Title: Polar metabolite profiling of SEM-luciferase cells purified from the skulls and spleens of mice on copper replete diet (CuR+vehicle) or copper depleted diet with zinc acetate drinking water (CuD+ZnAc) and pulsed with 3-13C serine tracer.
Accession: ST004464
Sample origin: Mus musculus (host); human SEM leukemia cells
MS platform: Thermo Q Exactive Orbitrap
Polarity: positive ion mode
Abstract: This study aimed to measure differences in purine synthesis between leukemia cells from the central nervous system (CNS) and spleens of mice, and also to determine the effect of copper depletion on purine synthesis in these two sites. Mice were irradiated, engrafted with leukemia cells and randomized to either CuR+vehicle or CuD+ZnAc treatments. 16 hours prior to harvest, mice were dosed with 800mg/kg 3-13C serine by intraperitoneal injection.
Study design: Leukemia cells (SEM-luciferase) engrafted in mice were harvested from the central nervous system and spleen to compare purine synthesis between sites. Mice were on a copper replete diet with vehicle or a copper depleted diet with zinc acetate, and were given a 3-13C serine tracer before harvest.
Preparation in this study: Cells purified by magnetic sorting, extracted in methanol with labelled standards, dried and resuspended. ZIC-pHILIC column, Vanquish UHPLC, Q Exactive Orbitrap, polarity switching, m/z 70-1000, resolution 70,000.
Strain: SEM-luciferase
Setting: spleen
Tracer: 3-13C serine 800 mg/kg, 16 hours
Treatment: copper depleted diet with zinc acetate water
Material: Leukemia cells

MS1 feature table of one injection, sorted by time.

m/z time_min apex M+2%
523.325 1.94 2.9e5 -
780.558 1.96 5.8e5 -
370.312 1.96 4.7e5 -
368.245 1.96 3.8e5 -
482.294 1.96 3.7e5 -
443.247 1.98 1.1e6 -
151.097 1.98 8.1e5 -
137.082 1.98 7.6e5 -
377.715 1.98 7.5e5 -
366.281 1.98 6.4e5 -
335.208 1.98 5.4e5 -
465.257 1.98 5.4e5 -
315.111 1.98 4.3e5 -
328.991 1.98 3.5e5 -
326.240 1.98 3.3e5 -
398.304 2.00 1.1e6 -
355.203 2.00 7.2e5 -
348.706 2.00 7.1e5 -
741.434 2.00 6.5e5 -
336.297 2.00 6.4e5 -
321.228 2.00 6.1e5 -
421.738 2.00 5.6e5 -
254.205 2.00 5.2e5 -
518.785 2.00 5.0e5 -
676.378 2.00 4.8e5 -
304.288 2.00 4.3e5 -
487.269 2.00 4.1e5 -
300.205 2.00 3.8e5 -
460.243 2.00 3.5e5 -
305.236 2.00 2.8e5 -
360.164 2.01 1.1e6 -
628.850 2.01 1.0e6 -
496.274 2.01 8.7e5 -
632.351 2.01 6.7e5 -
716.903 2.01 6.5e5 -
308.268 2.01 6.5e5 -
180.174 2.01 6.0e5 -
258.199 2.01 5.2e5 -
399.336 2.01 5.2e5 -
355.997 2.01 5.1e5 -
332.135 2.01 4.5e5 -
317.266 2.01 4.2e5 -
316.198 2.01 3.6e5 -
126.102 2.03 7.5e5 -
286.191 2.03 5.0e5 -
181.158 2.03 3.6e5 -
697.407 2.05 1.2e6 -
424.319 2.05 9.2e5 -
209.152 2.05 7.0e5 -
424.143 2.05 6.0e5 -
607.338 2.05 4.6e5 -
592.355 2.05 4.5e5 -
828.485 2.05 4.4e5 -
256.221 2.05 4.1e5 -
818.572 2.05 4.0e5 -
227.161 2.05 3.3e5 -
163.147 2.05 3.2e5 -
518.285 2.07 1.1e6 -
309.215 2.07 9.2e5 -
474.262 2.07 7.4e5 -
163.075 2.07 7.0e5 -
371.307 2.07 5.2e5 -
192.137 2.07 4.7e5 -
295.200 2.07 4.5e5 -
452.251 2.07 3.9e5 -
277.191 2.07 2.7e5 -
368.260 2.09 1.2e6 -
588.324 2.09 7.9e5 -
790.503 2.09 6.2e5 -
332.317 2.09 6.2e5 -
548.330 2.09 6.1e5 -
250.057 2.09 5.3e5 -
250.172 2.09 5.0e5 -
504.308 2.09 4.9e5 -
240.191 2.09 4.9e5 -
175.147 2.09 4.0e5 -
736.509 2.09 3.9e5 -
252.151 2.09 3.8e5 -
184.169 2.09 3.2e5 -
427.071 2.09 3.1e5 -
348.048 2.11 1.1e6 -
544.299 2.11 1.1e6 -
500.276 2.11 8.1e5 -
288.218 2.11 5.0e5 -
236.043 2.11 4.9e5 -
123.080 2.11 4.1e5 -
195.137 2.11 3.3e5 -
155.106 2.11 3.1e5 -
197.153 2.11 2.5e5 -
275.223 2.13 9.7e5 -
163.132 2.13 7.3e5 -
460.285 2.13 6.7e5 -
445.026 2.13 6.6e5 -
446.234 2.13 4.3e5 -
259.230 2.13 3.2e5 -
296.232 2.15 4.4e5 -
343.279 2.17 1.1e6 -
456.254 2.17 1.0e6 -
453.317 2.17 8.8e5 -
386.271 2.17 8.7e5 -
371.208 2.17 7.9e5 -
253.094 2.17 6.9e5 -
416.263 2.17 5.8e5 -
118.065 2.17 5.8e5 -
342.248 2.17 5.5e5 -
434.261 2.17 4.2e5 -
490.256 2.17 3.5e5 -
316.234 2.19 1.0e6 -
372.240 2.19 7.6e5 -
847.223 2.19 7.6e5 -
402.211 2.19 6.6e5 -
237.165 2.19 6.0e5 -
216.156 2.19 5.9e5 -
412.232 2.19 5.3e5 -
208.168 2.19 5.2e5 -
224.025 2.19 5.0e5 -
430.240 2.19 3.9e5 -
219.054 2.19 3.5e5 -
839.604 2.19 3.2e5 -
328.219 2.21 9.2e5 -
314.221 2.21 8.6e5 -
360.258 2.21 8.2e5 -
384.255 2.21 7.5e5 -
384.203 2.21 6.8e5 -
193.143 2.21 6.4e5 -
258.162 2.21 5.1e5 -
358.242 2.21 4.9e5 -
415.231 2.21 4.0e5 -
119.085 2.21 3.7e5 -
310.099 2.21 3.6e5 -
274.249 2.21 3.3e5 -
261.209 2.21 3.2e5 -
302.221 2.21 3.1e5 -
163.097 2.23 9.4e5 -
283.020 2.23 9.4e5 -
136.086 2.23 9.3e5 -
166.097 2.23 6.7e5 -
149.081 2.23 6.3e5 -
242.170 2.23 5.5e5 -
150.102 2.23 4.5e5 -
115.086 2.23 4.5e5 -
138.102 2.23 4.4e5 -
840.594 2.23 4.2e5 -
308.941 2.23 4.2e5 -
247.160 2.23 2.8e5 -
431.011 2.24 1.1e6 -
101.071 2.24 7.9e5 -
180.101 2.24 7.8e5 -
195.076 2.24 6.5e5 -
310.237 2.24 4.4e5 -
207.055 2.24 4.3e5 -
184.132 2.24 3.9e5 -
820.588 2.24 3.7e5 -
791.537 2.24 3.2e5 -
880.560 2.24 3.1e5 -
207.016 2.24 2.9e5 -
778.541 2.24 2.8e5 -
151.097 2.26 1.1e6 -
154.097 2.26 8.6e5 -
165.113 2.26 8.3e5 -
193.108 2.26 7.2e5 -
202.108 2.26 6.7e5 -
211.043 2.26 3.9e5 -
256.169 2.28 1.1e6 -
284.197 2.28 1.0e6 -
332.229 2.28 1.0e6 -
122.071 2.28 9.4e5 -
177.112 2.28 5.6e5 -
119.089 2.28 3.9e5 -
299.150 2.28 3.8e5 -
135.101 2.28 3.5e5 -
775.572 2.28 2.6e5 -
254.088 2.30 4.0e5 -
274.266 2.30 3.5e5 -
815.663 2.30 3.2e5 -
628.504 2.32 2.9e5 -
706.557 2.34 3.2e5 -
771.538 2.34 3.1e5 -
765.494 2.34 2.9e5 -
274.193 2.34 2.9e5 -
380.318 2.34 2.9e5 -
795.539 2.34 2.6e5 -
87.510 2.34 2.4e5 -
252.072 2.36 8.7e5 -
196.096 2.36 4.9e5 -
156.138 2.36 4.3e5 -
156.080 2.36 4.1e5 -
240.074 2.36 3.5e5 -
816.591 2.36 3.3e5 -
443.279 2.36 3.1e5 -
734.420 2.36 2.8e5 -
386.213 2.38 3.4e5 -
774.510 2.38 3.4e5 -
254.069 2.38 3.4e5 -
72.081 2.38 2.7e5 -
366.056 2.40 9.6e5 -
208.014 2.40 4.8e5 -
369.219 2.40 3.5e5 -
324.203 2.40 3.5e5 -
87.063 2.40 3.2e5 -
